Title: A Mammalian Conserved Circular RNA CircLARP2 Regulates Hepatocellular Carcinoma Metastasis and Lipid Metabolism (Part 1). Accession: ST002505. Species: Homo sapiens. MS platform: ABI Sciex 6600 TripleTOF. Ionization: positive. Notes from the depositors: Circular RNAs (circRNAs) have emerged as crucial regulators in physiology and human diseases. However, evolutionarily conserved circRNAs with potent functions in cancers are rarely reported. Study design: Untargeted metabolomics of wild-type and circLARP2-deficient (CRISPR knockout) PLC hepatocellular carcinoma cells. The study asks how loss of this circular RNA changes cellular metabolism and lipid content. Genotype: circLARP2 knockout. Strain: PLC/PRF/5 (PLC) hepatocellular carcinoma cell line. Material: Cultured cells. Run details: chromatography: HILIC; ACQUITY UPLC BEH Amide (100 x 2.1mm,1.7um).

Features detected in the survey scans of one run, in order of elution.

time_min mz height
14.43 688.5996 2.0e6
14.43 308.2943 1.6e6
14.48 849.6972 5.7e6
14.48 808.7013 5.4e6
14.48 826.7119 3.4e6
14.48 906.7300 1.8e6
14.50 830.6971 2.5e7
14.50 646.6102 9.9e6
14.50 652.6553 7.2e6
14.50 606.6176 6.4e6
14.52 836.6940 1.4e7
14.52 814.7146 6.1e6
14.52 852.6781 3.9e6
14.52 634.6467 2.5e6
14.52 881.7186 1.9e6
14.53 946.7251 1.7e6
14.53 536.5761 1.5e6
14.57 644.6331 2.4e7
14.57 684.6258 1.4e7
14.57 662.6438 7.3e6
14.57 626.6222 1.7e6
14.57 700.5990 1.7e6
14.58 690.6363 2.9e6
14.60 788.6136 7.9e6
14.60 668.6543 7.0e6
14.60 813.6854 3.6e6
14.60 733.5565 2.9e6
14.60 814.6300 2.7e6
14.60 703.5739 2.2e6
14.60 746.5676 2.0e6
14.60 812.6965 1.7e6
14.60 708.5110 1.6e6
14.60 816.6460 1.5e6
14.62 812.6517 1.5e6
14.63 675.5870 2.7e6
14.65 264.2682 1.2e7
14.65 1294.2317 1.1e7
14.65 808.7012 1.1e7
14.65 826.7115 8.6e6
14.65 646.6461 5.2e6
14.65 786.6365 5.1e6
14.65 680.6650 2.8e6
14.65 681.6867 2.3e6
14.65 737.7480 2.3e6
14.65 723.7322 1.8e6
14.65 588.6071 1.8e6
14.65 709.7171 1.7e6
14.65 1272.2493 1.6e6
14.67 600.6069 1.8e7
14.67 848.6940 1.6e7
14.67 924.7395 1.5e6
14.68 1024.7621 1.3e7
14.68 1002.7803 1.2e7
14.68 660.6644 7.5e6
14.68 984.7696 7.1e6
14.68 800.6882 4.8e6
14.68 250.2525 3.6e6
14.68 901.7342 2.1e6
14.68 688.6217 1.6e6
14.73 846.6934 1.7e7
14.73 920.7066 5.2e6
14.73 624.6279 4.7e6
14.73 868.6748 2.3e6
14.76 814.6876 1.6e6
14.78 1188.1060 2.1e6
14.79 607.5655 2.4e7
14.79 605.5471 2.1e7
14.79 673.5732 1.1e7
14.79 341.3046 1.1e7
14.79 313.2732 7.0e6
14.79 565.5547 6.3e6
14.79 663.5314 5.6e6
14.79 1230.1160 5.5e6
14.79 642.6018 5.2e6
14.79 1272.1271 4.5e6
14.79 633.5815 3.1e6
14.79 395.3513 2.9e6
14.79 583.5652 2.4e6
14.79 668.6181 2.2e6
14.79 670.6351 1.9e6
14.81 894.6907 1.2e7
14.81 659.5952 4.4e6
14.81 922.7213 2.1e6
14.81 573.8994 1.5e6
14.83 694.6335 3.6e6
14.83 962.6791 1.6e6
14.84 699.5888 1.7e7
14.84 865.7122 1.2e7
14.84 339.2890 3.4e6
14.86 631.5627 6.3e6
14.86 715.5640 2.0e6
14.86 729.6145 1.6e6
14.88 482.9532 7.1e6
14.88 752.6905 5.2e6
14.88 939.7878 4.7e6
14.88 726.6748 3.4e6
14.88 964.8989 3.3e6
14.88 689.5476 1.6e6
14.91 725.6046 4.2e6
14.91 965.8041 1.8e6
14.96 657.5786 4.9e6
14.96 636.6555 3.5e6
14.96 656.6307 3.3e6
14.96 385.3461 1.9e6
14.98 268.2995 1.7e6
14.99 638.6437 8.8e6
14.99 660.6258 3.2e6
14.99 620.6333 3.1e6
15.01 608.6332 1.6e7
15.01 980.2770 5.4e6
15.01 1008.3051 1.7e6
15.03 698.6412 2.0e7
15.03 714.6153 1.9e6
15.05 676.6594 1.5e7
15.05 640.6375 3.0e6
15.06 1348.2773 3.1e6
15.06 852.6438 1.9e6
15.08 862.7091 1.9e7
15.08 830.6615 1.2e7
15.08 689.6428 3.4e6
15.08 292.2993 2.9e6
15.10 822.7164 2.1e7
15.10 840.7268 1.7e7
15.10 660.6620 1.2e7
15.10 695.7039 9.6e6
15.10 642.6536 1.7e6
15.10 1512.3475 1.7e6
15.11 751.7634 1.0e7
15.11 737.7480 7.4e6
15.11 723.7325 6.4e6
15.11 694.6810 5.2e6
15.11 1345.3376 3.6e6
15.13 1300.2804 2.4e7
15.13 282.2786 1.5e7
15.13 602.6223 1.3e7
15.13 368.3880 4.4e6
15.13 252.2681 3.7e6
15.13 734.5963 2.7e6
15.13 603.5340 2.4e6
15.13 802.5826 1.5e6
15.14 688.5991 1.1e7
15.14 912.7406 1.9e6
15.16 740.6127 2.2e6
15.17 856.7141 4.9e6
15.17 882.7297 4.0e6
15.17 845.7477 2.4e6
15.19 718.6144 2.1e6
15.19 310.3098 1.9e6
15.26 698.6417 3.0e6
15.28 886.7243 3.7e6
15.30 713.6065 1.5e6
15.31 536.4375 4.2e6
15.37 840.6860 4.3e6
15.37 795.6286 2.4e6
15.37 817.6099 2.2e6
15.37 288.9216 1.6e6
15.38 678.6752 2.0e6
15.40 858.7295 4.5e6
15.40 832.7141 2.9e6
15.40 688.6481 1.6e6
15.42 1345.9167 3.7e6
15.42 1367.8982 2.3e6
15.44 674.6413 1.3e7
15.44 1362.9434 2.6e6
15.45 634.6488 8.9e6
15.45 383.3302 2.6e6
15.45 492.5134 1.8e6
15.47 622.6489 4.8e6
15.50 1388.9591 4.5e6
15.50 602.6227 4.3e6
15.50 1393.9133 3.6e6
15.50 548.4750 3.5e6
15.50 564.6072 2.5e6
15.50 1415.8932 1.6e6
15.54 1371.9323 6.9e6
15.56 686.6412 1.5e7
15.56 664.6593 1.4e7
15.56 628.6382 3.4e6
15.56 926.7558 3.1e6
15.56 264.2682 2.5e6
15.56 708.6966 1.6e6
15.63 874.7244 6.8e6
15.63 1397.9480 6.0e6
15.63 1054.2957 3.7e6
15.63 1419.9281 2.7e6
15.64 941.8031 1.6e7
15.64 701.6044 1.2e7
15.64 652.6593 1.1e7
15.64 1414.9733 4.4e6
15.64 922.7220 3.3e6
15.64 661.6121 3.0e6
15.64 963.7856 2.4e6
15.64 892.7161 2.3e6
15.64 717.5783 2.1e6
15.66 687.6269 6.6e6
15.66 423.3825 5.5e6
15.66 989.8010 4.0e6
15.66 696.6493 2.9e6
15.66 522.5601 2.6e6
15.66 744.5945 2.3e6
15.68 727.6199 1.8e7
15.68 722.6646 6.4e6
15.68 750.6958 3.7e6
15.71 743.5940 3.2e6
15.71 753.6357 1.9e6
15.73 339.2890 3.8e6
15.73 675.5894 2.9e6
15.73 1359.9320 2.3e6
15.73 993.8351 2.2e6
15.73 578.6227 1.5e6
15.74 605.5496 2.5e6
15.74 1445.9440 1.6e6
15.76 622.6489 2.2e6
15.78 1008.7847 1.9e6
15.78 963.7275 1.7e6
15.80 740.6743 2.0e6
15.83 885.6718 5.0e6
15.83 1403.9787 2.1e6
15.85 887.6867 1.6e7
15.85 903.6611 1.1e7
15.85 865.7046 1.0e7
15.85 908.7475 7.3e6
15.85 681.6321 7.0e6
15.85 766.6901 4.2e6
15.85 864.6944 3.9e6
15.85 1385.9485 3.6e6
15.85 738.6595 3.4e6
15.85 880.7163 2.8e6
15.85 658.6463 2.7e6
15.85 666.6748 2.7e6
15.85 268.2994 2.1e6
15.85 1473.9774 2.1e6
15.85 737.7849 1.6e6
15.87 618.6537 4.1e6
15.87 863.6898 4.0e6
15.87 858.6920 2.1e6
15.88 1411.9659 2.8e6
15.88 587.5023 1.8e6
15.90 310.3097 2.8e6
15.92 700.6565 8.4e6
15.93 1347.9314 8.4e6
15.93 642.6535 7.8e6
15.93 1364.9576 5.9e6
15.93 292.2992 4.5e6
15.93 792.7058 4.3e6
15.93 597.4867 4.0e6
15.93 1440.9886 3.5e6
15.93 764.6746 3.5e6
15.93 1417.9079 3.0e6
15.93 1369.9132 2.9e6
15.93 722.7117 2.5e6
15.93 723.7324 1.8e6
15.93 1439.8971 1.5e6
15.95 521.4556 5.9e6
15.95 264.2681 3.3e6
15.95 1013.8604 1.5e6
15.97 1395.9281 2.2e7
15.97 1030.8390 1.7e6
15.99 955.8183 1.0e7
15.99 981.8340 7.5e6
15.99 598.4899 1.8e6
15.99 1411.8914 1.7e6
16.00 943.8178 2.9e6
16.00 894.8091 2.8e6
16.00 1471.9519 1.6e6
16.01 533.5255 2.3e7
16.01 1450.9784 4.8e6
16.01 1467.0039 3.9e6
16.01 858.7287 3.6e6
16.01 920.8249 2.3e6
16.01 367.3350 2.1e6
16.01 914.7523 1.6e6
16.05 1421.9418 2.3e7
16.05 1437.9041 1.8e6
16.07 760.5834 1.6e7
16.07 787.6024 3.6e6
16.07 758.5681 2.6e6
16.07 1443.9229 2.5e6
16.07 790.6902 2.4e6
16.08 1449.9711 8.8e6
16.08 1128.3140 4.3e6
16.08 886.7596 3.7e6
16.08 818.7213 3.6e6
16.08 623.5021 2.8e6
16.08 817.7079 2.4e6
16.08 762.5903 2.3e6
16.08 864.6948 2.0e6
16.08 733.5558 2.0e6
16.08 1465.9119 1.8e6
16.12 521.5113 1.5e6
16.13 599.5022 2.0e7
16.13 1447.9569 1.6e7
16.13 1471.0330 9.7e6
16.13 860.7437 3.2e6
16.13 1469.9361 2.8e6
16.13 1014.8076 2.5e6
16.13 868.7363 2.2e6
16.13 840.7049 1.5e6
16.15 894.7532 3.8e6
16.15 866.7233 3.5e6
16.15 1040.8236 2.2e6
16.15 518.4923 2.1e6
16.15 752.6746 1.9e6
16.15 1383.9276 1.5e6
16.15 662.6800 1.5e6
16.16 680.6901 6.9e6
16.16 1361.9470 3.6e6
16.16 1378.9722 2.4e6
16.16 780.7054 2.4e6
16.16 1455.0037 2.3e6
16.16 535.4713 1.8e6
16.18 1387.9626 1.7e7
16.18 1452.9974 1.1e7
16.18 1405.9920 9.4e6
16.18 1469.0196 8.3e6
16.18 1409.9427 7.4e6
16.20 1473.9730 4.5e6
16.20 650.6797 1.9e6
16.22 561.4867 1.3e7
16.22 920.7677 2.4e6
16.22 806.7215 2.4e6
16.22 778.6901 1.9e6
16.22 892.7371 1.9e6
16.22 649.5175 1.8e6
16.22 724.7160 1.6e6
16.23 589.5180 7.9e6
16.23 1493.0199 1.9e6
16.25 1413.9777 1.7e7
16.25 1432.0080 1.0e7
16.25 674.6794 2.3e6
16.26 1435.9581 5.8e6
16.26 991.8160 4.5e6
16.28 995.8494 1.7e7
16.28 587.5022 6.2e6
16.28 902.7549 2.4e6
16.28 1502.0065 1.5e6
16.30 755.6508 3.5e6
16.30 729.6354 3.2e6
16.30 1495.0340 2.4e6
16.32 1439.9981 6.3e6
16.32 1461.9768 2.0e6
16.33 750.6955 7.9e6
16.33 1021.8654 7.0e6
16.33 715.6581 6.8e6
16.33 928.7707 5.7e6
16.33 778.7267 5.5e6
16.33 451.4137 5.5e6
16.33 1457.0192 5.4e6
16.33 752.7099 4.0e6
16.33 1047.8805 2.6e6
16.33 1445.9354 2.5e6
16.33 1366.9723 2.4e6
16.33 918.7524 1.9e6
16.33 903.7585 1.7e6
16.33 898.7695 1.5e6
16.33 832.7379 1.5e6
16.34 1397.9433 6.9e6
16.34 339.2887 5.1e6
16.34 1349.9464 3.7e6
16.36 1392.9885 1.8e7
16.37 1504.1043 1.6e6
16.38 689.6430 6.2e6
16.38 724.6801 5.8e6
16.38 549.3925 4.2e6
16.38 259.2413 2.9e6
16.38 381.3507 2.6e6
16.38 339.3037 2.5e6
16.38 221.1166 1.8e6
16.38 423.2882 1.7e6
16.39 603.4395 2.3e7
16.39 535.3772 2.2e7
16.39 671.5020 2.2e7
16.39 713.5487 2.1e7
16.39 645.4861 1.7e7
16.39 399.2520 1.4e7
16.39 577.4240 1.4e7
16.39 727.5644 1.2e7
16.39 523.3771 1.2e7
16.39 591.4396 1.2e7
16.39 550.4903 1.0e7
16.39 455.3148 1.0e7
16.39 845.6789 9.6e6
16.39 767.5960 8.0e6
16.39 901.6449 7.8e6
16.39 936.7776 7.7e6
16.39 331.1896 7.4e6
16.39 922.7647 7.1e6
16.39 545.5073 7.0e6
16.39 816.7035 6.5e6
16.39 425.3976 6.5e6
16.39 807.6263 6.0e6
16.39 753.5793 5.9e6
16.39 387.2521 5.5e6
16.39 795.6275 5.4e6
16.39 251.1272 5.3e6
16.39 395.3662 5.1e6
16.39 477.4445 4.9e6
16.39 319.1896 4.9e6
16.39 685.5172 4.6e6
16.39 589.4239 4.5e6
